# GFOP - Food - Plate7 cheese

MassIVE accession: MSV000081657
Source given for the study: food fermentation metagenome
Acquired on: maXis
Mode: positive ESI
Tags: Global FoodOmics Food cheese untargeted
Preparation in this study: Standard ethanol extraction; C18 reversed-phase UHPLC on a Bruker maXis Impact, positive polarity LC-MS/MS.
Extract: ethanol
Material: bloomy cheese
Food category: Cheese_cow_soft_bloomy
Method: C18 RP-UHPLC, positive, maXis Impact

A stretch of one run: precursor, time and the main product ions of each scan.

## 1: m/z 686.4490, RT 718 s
#m/z|height
135.003|3
409.263|3
423.265|4
475.282|3
481.307|3
533.326|5
539.348|5
563.384|3
563.466|4
601.494|3
603.448|4
629.465|3
649.414|5
670.780|6
671.110|8
683.424|5
683.526|5
686.448|100

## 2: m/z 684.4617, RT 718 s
#m/z|height
452.287|30
539.335|48
539.848|35
554.879|35
559.513|36
615.501|41
670.780|100

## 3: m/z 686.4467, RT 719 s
#m/z|height
394.242|5
423.273|5
438.286|4
481.302|5
533.327|9
615.495|8
616.484|6
679.469|4
683.429|6
686.448|100

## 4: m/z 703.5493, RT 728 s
#m/z|height
293.205|11
321.237|11
383.314|6
447.312|8
452.275|5
475.335|7
481.313|4
690.139|5
690.462|7
701.527|28
703.545|100

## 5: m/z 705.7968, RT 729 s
#m/z|height
293.208|8
321.238|11
411.343|5
423.263|6
447.303|4
452.284|5
475.350|4
481.804|4
510.320|5
533.333|4
539.340|3
587.470|4
641.514|6
642.508|5
687.476|4
702.531|6
703.547|100
705.795|70

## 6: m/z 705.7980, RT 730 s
#m/z|height
293.208|7
321.238|8
447.307|6
703.546|100
705.798|43

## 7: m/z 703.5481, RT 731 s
#m/z|height
293.209|10
321.240|12
322.239|3
383.315|4
411.345|3
417.246|2
425.328|2
447.307|6
448.316|3
587.463|4
588.476|2
591.370|2
615.492|5
690.129|3
690.464|4
690.801|2
701.529|7
703.546|100

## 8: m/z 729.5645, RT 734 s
#m/z|height
293.210|7
321.240|7
447.305|11
591.453|3
613.488|2
641.514|3
685.429|3
705.468|3
705.794|3
706.482|3
727.472|9
727.550|7
727.979|7
729.563|100

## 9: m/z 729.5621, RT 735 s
#m/z|height
99.077|3
293.208|9
321.233|7
322.243|3
409.336|4
447.311|10
448.321|3
449.318|3
642.514|3
685.437|3
686.438|3
706.133|5
706.471|3
706.811|3
727.467|15
727.548|10
727.968|7
729.564|100

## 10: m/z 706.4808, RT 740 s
#m/z|height
293.211|12
313.196|4
321.239|15
323.262|4
383.313|4
384.325|4
411.348|5
438.287|5
447.303|6
448.309|3
467.309|5
589.486|3
615.490|7
616.495|5
617.522|4
703.549|92
704.550|47
706.481|100

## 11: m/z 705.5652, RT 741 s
#m/z|height
99.080|4
293.209|6
321.237|9
323.248|3
383.312|4
447.300|4
615.496|5
617.517|3
702.542|3
703.547|100
705.563|49

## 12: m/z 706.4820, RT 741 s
#m/z|height
293.206|4
295.224|3
321.237|11
322.243|3
323.259|3
380.747|3
383.317|4
409.768|4
411.344|4
421.301|3
438.283|4
447.303|11
615.496|11
690.479|5
703.546|93
704.411|3
704.549|51
706.481|100

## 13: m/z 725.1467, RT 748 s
#m/z|height
319.227|4
394.244|4
417.236|4
475.293|5
603.527|5
657.511|6
658.516|4
706.148|5
706.481|6
709.811|10
710.142|4
725.146|100

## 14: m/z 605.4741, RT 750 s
#m/z|height
85.102|3
183.175|5
299.215|3
327.255|15
328.254|4
349.235|11
355.283|15
356.288|4
377.269|6
378.276|3
383.312|11
405.300|3
495.438|21
496.439|7
497.448|3
517.419|10
603.405|3
605.473|100

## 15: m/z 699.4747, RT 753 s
#m/z|height
409.325|5
521.461|6
543.431|5
631.487|100
632.488|43
633.497|5

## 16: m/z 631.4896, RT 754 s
#m/z|height
327.250|8
353.271|4
521.455|6
522.459|4
631.488|100

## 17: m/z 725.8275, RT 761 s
#m/z|height
438.788|7
657.509|20
658.509|13
685.437|7
725.828|100

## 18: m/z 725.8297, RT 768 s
#m/z|height
158.964|5
591.492|10
657.501|8
725.832|100

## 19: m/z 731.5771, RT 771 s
#m/z|height
293.212|5
321.236|9
475.332|5
615.493|5
727.984|8
728.480|6
729.559|14
731.579|100
